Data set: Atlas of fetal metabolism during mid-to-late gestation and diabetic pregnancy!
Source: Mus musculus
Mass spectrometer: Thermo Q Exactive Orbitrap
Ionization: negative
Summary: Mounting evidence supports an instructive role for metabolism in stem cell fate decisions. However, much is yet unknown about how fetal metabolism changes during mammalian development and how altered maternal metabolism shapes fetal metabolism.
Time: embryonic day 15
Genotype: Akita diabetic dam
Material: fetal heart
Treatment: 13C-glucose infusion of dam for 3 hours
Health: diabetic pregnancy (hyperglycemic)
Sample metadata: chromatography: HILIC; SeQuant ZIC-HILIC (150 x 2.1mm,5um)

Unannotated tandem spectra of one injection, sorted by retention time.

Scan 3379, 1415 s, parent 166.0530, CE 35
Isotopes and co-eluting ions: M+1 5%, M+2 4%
m/z: 166.0529; intensity: 100
m/z: 79.9558; intensity: 39
m/z: 80.9636; intensity: 3

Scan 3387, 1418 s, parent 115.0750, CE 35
m/z: 71.0124; intensity: 100
m/z: 115.0749; intensity: 59
m/z: 68.9943; intensity: 22
m/z: 71.0487; intensity: 17
m/z: 59.0124; intensity: 8

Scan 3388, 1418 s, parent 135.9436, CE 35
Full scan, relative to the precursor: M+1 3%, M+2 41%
m/z: 109.9406; intensity: 100
m/z: 135.9436; intensity: 72

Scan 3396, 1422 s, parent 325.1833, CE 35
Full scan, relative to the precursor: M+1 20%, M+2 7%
m/z: 325.1836; intensity: 100
m/z: 183.0110; intensity: 8
m/z: 212.1073; intensity: 2
m/z: 296.2113; intensity: 2
m/z: 113.0581; intensity: 2
m/z: 73.0966; intensity: 2
m/z: 104.0800; intensity: 2
m/z: 100.0096; intensity: 2
m/z: 63.9131; intensity: 1

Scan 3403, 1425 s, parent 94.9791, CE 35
m/z: 76.9686; intensity: 100
m/z: 94.9791; intensity: 67

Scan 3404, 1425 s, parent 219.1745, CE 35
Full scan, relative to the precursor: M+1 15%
m/z: 219.1746; intensity: 100
m/z: 133.0640; intensity: 1

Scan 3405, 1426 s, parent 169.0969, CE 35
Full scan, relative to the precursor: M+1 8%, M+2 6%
m/z: 169.0968; intensity: 100
m/z: 125.0958; intensity: 8
m/z: 71.0123; intensity: 7
m/z: 150.9328; intensity: 3
m/z: 81.9510; intensity: 2

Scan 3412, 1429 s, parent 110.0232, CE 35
m/z: 70.4398; intensity: 100
m/z: 105.0131; intensity: 99
m/z: 78.8849; intensity: 93

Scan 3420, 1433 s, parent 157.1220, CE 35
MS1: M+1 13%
m/z: 157.1220; intensity: 100
m/z: 113.0594; intensity: 9
m/z: 90.9700; intensity: 5
m/z: 118.0728; intensity: 2

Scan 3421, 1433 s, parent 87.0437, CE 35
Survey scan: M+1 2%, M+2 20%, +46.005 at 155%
m/z: 87.0437; intensity: 100
m/z: 72.6916; intensity: 5
m/z: 53.2663; intensity: 4

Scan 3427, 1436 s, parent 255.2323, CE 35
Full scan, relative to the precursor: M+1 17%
m/z: 255.2321; intensity: 100
m/z: 180.1318; intensity: 1

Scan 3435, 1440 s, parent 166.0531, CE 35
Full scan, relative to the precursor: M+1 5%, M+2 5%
m/z: 166.0529; intensity: 100
m/z: 79.9558; intensity: 36
m/z: 80.9637; intensity: 3

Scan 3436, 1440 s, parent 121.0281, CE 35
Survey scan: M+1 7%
m/z: 121.0280; intensity: 100
m/z: 94.9913; intensity: 55
m/z: 93.0329; intensity: 11

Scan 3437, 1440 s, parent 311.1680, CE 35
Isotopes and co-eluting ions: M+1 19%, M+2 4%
m/z: 311.1681; intensity: 100
m/z: 183.0107; intensity: 8
m/z: 237.1234; intensity: 2

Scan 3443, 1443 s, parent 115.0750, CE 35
m/z: 71.0124; intensity: 100
m/z: 115.0750; intensity: 69
m/z: 71.0487; intensity: 23
m/z: 68.9942; intensity: 22
m/z: 65.9691; intensity: 7

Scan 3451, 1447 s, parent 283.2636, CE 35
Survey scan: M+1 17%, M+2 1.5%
m/z: 283.2635; intensity: 100
m/z: 82.0574; intensity: 1

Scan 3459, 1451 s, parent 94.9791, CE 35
m/z: 76.9685; intensity: 100
m/z: 94.9791; intensity: 68

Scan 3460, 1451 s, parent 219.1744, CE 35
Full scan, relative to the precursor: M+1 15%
m/z: 219.1745; intensity: 100
m/z: 219.2600; intensity: 1
m/z: 219.1387; intensity: 1
m/z: 219.1145; intensity: 1
m/z: 219.2204; intensity: 1
m/z: 219.0967; intensity: 1

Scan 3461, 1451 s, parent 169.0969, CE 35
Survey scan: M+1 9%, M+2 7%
m/z: 169.0968; intensity: 100
m/z: 125.0953; intensity: 7
m/z: 71.0123; intensity: 6
m/z: 140.0703; intensity: 3
m/z: 68.0124; intensity: 3
m/z: 130.1231; intensity: 2

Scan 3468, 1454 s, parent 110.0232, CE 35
m/z: 99.9253; intensity: 100
m/z: 95.9040; intensity: 95
m/z: 58.1591; intensity: 90
m/z: 81.7495; intensity: 86
m/z: 78.9481; intensity: 83
m/z: 62.7572; intensity: 79
m/z: 50.5241; intensity: 79

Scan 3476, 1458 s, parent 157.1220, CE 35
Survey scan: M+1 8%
m/z: 157.1221; intensity: 100
m/z: 113.0594; intensity: 10
m/z: 90.9701; intensity: 4
m/z: 129.0548; intensity: 2
m/z: 134.8858; intensity: 2
m/z: 103.0057; intensity: 2

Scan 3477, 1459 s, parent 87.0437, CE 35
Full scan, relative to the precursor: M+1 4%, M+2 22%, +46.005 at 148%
m/z: 87.0437; intensity: 100
m/z: 55.9872; intensity: 6
m/z: 73.9503; intensity: 4

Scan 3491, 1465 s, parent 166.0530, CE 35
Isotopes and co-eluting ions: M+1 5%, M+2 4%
m/z: 166.0530; intensity: 100
m/z: 79.9558; intensity: 37
m/z: 80.9637; intensity: 3

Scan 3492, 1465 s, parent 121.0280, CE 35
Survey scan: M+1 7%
m/z: 121.0281; intensity: 100
m/z: 94.9916; intensity: 26
m/z: 93.0332; intensity: 11
m/z: 79.9560; intensity: 5
m/z: 77.9217; intensity: 5
m/z: 50.9057; intensity: 4

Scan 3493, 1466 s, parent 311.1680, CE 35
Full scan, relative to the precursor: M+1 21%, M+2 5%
m/z: 311.1679; intensity: 100
m/z: 183.0108; intensity: 8
m/z: 237.1241; intensity: 3
m/z: 219.1124; intensity: 2
m/z: 172.7995; intensity: 1

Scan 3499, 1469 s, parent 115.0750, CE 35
m/z: 71.0124; intensity: 100
m/z: 115.0751; intensity: 53
m/z: 71.0489; intensity: 17
m/z: 68.9943; intensity: 15
m/z: 59.0124; intensity: 8

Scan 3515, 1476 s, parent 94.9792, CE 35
m/z: 76.9685; intensity: 100
m/z: 94.9791; intensity: 72

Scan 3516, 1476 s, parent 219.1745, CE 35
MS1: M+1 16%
m/z: 219.1745; intensity: 100
m/z: 219.1308; intensity: 1
m/z: 219.0901; intensity: 1
m/z: 219.2686; intensity: 1
m/z: 219.1145; intensity: 1

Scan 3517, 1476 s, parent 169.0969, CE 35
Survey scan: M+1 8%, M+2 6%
m/z: 169.0969; intensity: 100
m/z: 71.0124; intensity: 9
m/z: 125.0960; intensity: 4
m/z: 140.0704; intensity: 3
m/z: 82.0283; intensity: 2
m/z: 59.9217; intensity: 2

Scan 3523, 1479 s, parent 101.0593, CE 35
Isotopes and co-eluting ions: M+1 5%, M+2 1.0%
m/z: 59.0125; intensity: 100
m/z: 57.0332; intensity: 48
m/z: 59.0236; intensity: 42
m/z: 86.0250; intensity: 10

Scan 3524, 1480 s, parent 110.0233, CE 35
m/z: 85.5170; intensity: 100
m/z: 75.0651; intensity: 90
m/z: 61.7759; intensity: 88
m/z: 85.2076; intensity: 85
m/z: 59.8545; intensity: 74

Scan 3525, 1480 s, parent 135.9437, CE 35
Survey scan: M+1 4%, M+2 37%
m/z: 109.9406; intensity: 100
m/z: 135.9436; intensity: 75

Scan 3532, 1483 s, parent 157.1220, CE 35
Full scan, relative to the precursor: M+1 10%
m/z: 157.1222; intensity: 100
m/z: 113.0595; intensity: 15
m/z: 90.9699; intensity: 4
m/z: 113.0962; intensity: 2
m/z: 95.1192; intensity: 2
m/z: 96.0920; intensity: 2
m/z: 66.0672; intensity: 2

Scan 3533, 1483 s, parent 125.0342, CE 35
m/z: 63.5742; intensity: 100
m/z: 106.4091; intensity: 93
m/z: 75.3376; intensity: 87
m/z: 91.2425; intensity: 86
m/z: 74.7967; intensity: 86
m/z: 56.8297; intensity: 85
m/z: 70.5100; intensity: 85
m/z: 74.8014; intensity: 82
m/z: 97.7776; intensity: 79
m/z: 82.8514; intensity: 75

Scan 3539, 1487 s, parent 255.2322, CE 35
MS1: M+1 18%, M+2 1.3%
m/z: 255.2322; intensity: 100
m/z: 184.8640; intensity: 1

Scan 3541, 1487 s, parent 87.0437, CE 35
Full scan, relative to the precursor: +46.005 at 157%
m/z: 87.0437; intensity: 100
m/z: 77.4143; intensity: 4
m/z: 58.5020; intensity: 4
m/z: 56.6033; intensity: 4
m/z: 77.3804; intensity: 4

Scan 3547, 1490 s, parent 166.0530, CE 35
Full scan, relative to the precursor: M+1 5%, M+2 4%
m/z: 166.0530; intensity: 100
m/z: 79.9559; intensity: 32
m/z: 80.9637; intensity: 3

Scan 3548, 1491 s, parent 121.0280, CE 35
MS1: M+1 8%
m/z: 121.0281; intensity: 100
m/z: 93.0331; intensity: 26
m/z: 94.9916; intensity: 20
m/z: 51.9548; intensity: 5

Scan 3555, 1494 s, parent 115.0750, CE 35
m/z: 71.0124; intensity: 100
m/z: 115.0750; intensity: 57
m/z: 68.9941; intensity: 9
m/z: 71.0488; intensity: 9

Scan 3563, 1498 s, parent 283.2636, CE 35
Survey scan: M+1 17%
m/z: 283.2635; intensity: 100
m/z: 64.0719; intensity: 1

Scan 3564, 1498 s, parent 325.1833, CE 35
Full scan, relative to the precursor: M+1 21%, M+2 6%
m/z: 325.1837; intensity: 100
m/z: 183.0108; intensity: 5
m/z: 212.1066; intensity: 3
m/z: 211.1050; intensity: 2
m/z: 173.0969; intensity: 2
m/z: 276.9300; intensity: 2
m/z: 72.0685; intensity: 1

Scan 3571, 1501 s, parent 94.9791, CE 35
m/z: 76.9685; intensity: 100
m/z: 94.9791; intensity: 75

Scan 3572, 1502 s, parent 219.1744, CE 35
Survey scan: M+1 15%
m/z: 219.1745; intensity: 100
m/z: 219.1390; intensity: 1
m/z: 219.0869; intensity: 1
m/z: 219.1144; intensity: 1
m/z: 219.2200; intensity: 1
m/z: 219.2515; intensity: 1

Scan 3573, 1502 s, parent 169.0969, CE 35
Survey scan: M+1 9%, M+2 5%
m/z: 169.0968; intensity: 100
m/z: 71.0124; intensity: 5
m/z: 125.0958; intensity: 4
m/z: 140.0703; intensity: 2
m/z: 82.0285; intensity: 2
m/z: 134.9223; intensity: 2
m/z: 64.0151; intensity: 2
m/z: 88.8778; intensity: 2
m/z: 132.0958; intensity: 2

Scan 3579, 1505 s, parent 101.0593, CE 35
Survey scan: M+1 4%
m/z: 59.0124; intensity: 100
m/z: 57.0331; intensity: 55
m/z: 59.0236; intensity: 40
m/z: 59.0487; intensity: 16

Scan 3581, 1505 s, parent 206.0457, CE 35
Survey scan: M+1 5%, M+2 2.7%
m/z: 166.0530; intensity: 100
m/z: 79.9562; intensity: 6

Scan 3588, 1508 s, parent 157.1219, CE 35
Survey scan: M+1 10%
m/z: 157.1221; intensity: 100
m/z: 113.0594; intensity: 13
m/z: 90.9699; intensity: 5
m/z: 63.9486; intensity: 2
m/z: 145.9018; intensity: 2

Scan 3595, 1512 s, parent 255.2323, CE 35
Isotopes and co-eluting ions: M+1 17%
m/z: 255.2322; intensity: 100
m/z: 101.9440; intensity: 1

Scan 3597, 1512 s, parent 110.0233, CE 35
m/z: 60.5296; intensity: 100
m/z: 60.8649; intensity: 99
m/z: 78.3431; intensity: 96
m/z: 101.2072; intensity: 93
m/z: 93.5032; intensity: 93

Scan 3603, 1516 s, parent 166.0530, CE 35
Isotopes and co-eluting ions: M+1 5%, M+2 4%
m/z: 166.0529; intensity: 100
m/z: 79.9558; intensity: 33
m/z: 80.9637; intensity: 3

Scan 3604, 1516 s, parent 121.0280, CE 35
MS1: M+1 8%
m/z: 121.0280; intensity: 100
m/z: 93.0330; intensity: 18
m/z: 94.9915; intensity: 17

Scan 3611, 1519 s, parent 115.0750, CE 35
m/z: 71.0123; intensity: 100
m/z: 115.0750; intensity: 71
m/z: 68.9942; intensity: 35
m/z: 71.0487; intensity: 19

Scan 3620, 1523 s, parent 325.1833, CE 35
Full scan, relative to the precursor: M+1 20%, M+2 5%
m/z: 325.1836; intensity: 100
m/z: 183.0109; intensity: 7
m/z: 274.3175; intensity: 2
m/z: 179.1539; intensity: 1

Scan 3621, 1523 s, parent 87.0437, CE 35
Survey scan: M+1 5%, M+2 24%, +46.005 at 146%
m/z: 87.0437; intensity: 100
m/z: 69.6788; intensity: 5
m/z: 53.9088; intensity: 3

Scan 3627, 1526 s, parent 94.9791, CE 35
m/z: 76.9686; intensity: 100
m/z: 94.9791; intensity: 90

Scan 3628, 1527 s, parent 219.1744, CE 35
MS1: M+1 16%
m/z: 219.1745; intensity: 100
m/z: 219.2093; intensity: 2
m/z: 219.0906; intensity: 1
m/z: 219.1143; intensity: 1
m/z: 219.2698; intensity: 1

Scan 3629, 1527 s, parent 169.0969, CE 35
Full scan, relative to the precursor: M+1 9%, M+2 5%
m/z: 169.0968; intensity: 100
m/z: 71.0123; intensity: 7
m/z: 125.0952; intensity: 5
m/z: 82.0281; intensity: 3
m/z: 140.0700; intensity: 2
m/z: 109.1348; intensity: 2
m/z: 77.0033; intensity: 1

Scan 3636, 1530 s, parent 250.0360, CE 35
m/z: 166.0530; intensity: 100
m/z: 79.9557; intensity: 3

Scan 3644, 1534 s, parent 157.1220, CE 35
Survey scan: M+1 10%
m/z: 157.1220; intensity: 100
m/z: 113.0593; intensity: 10
m/z: 90.9697; intensity: 5
m/z: 53.9629; intensity: 1

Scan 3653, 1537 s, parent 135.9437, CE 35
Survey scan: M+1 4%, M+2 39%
m/z: 109.9406; intensity: 100
m/z: 135.9436; intensity: 74
m/z: 109.9720; intensity: 2
m/z: 94.7719; intensity: 2
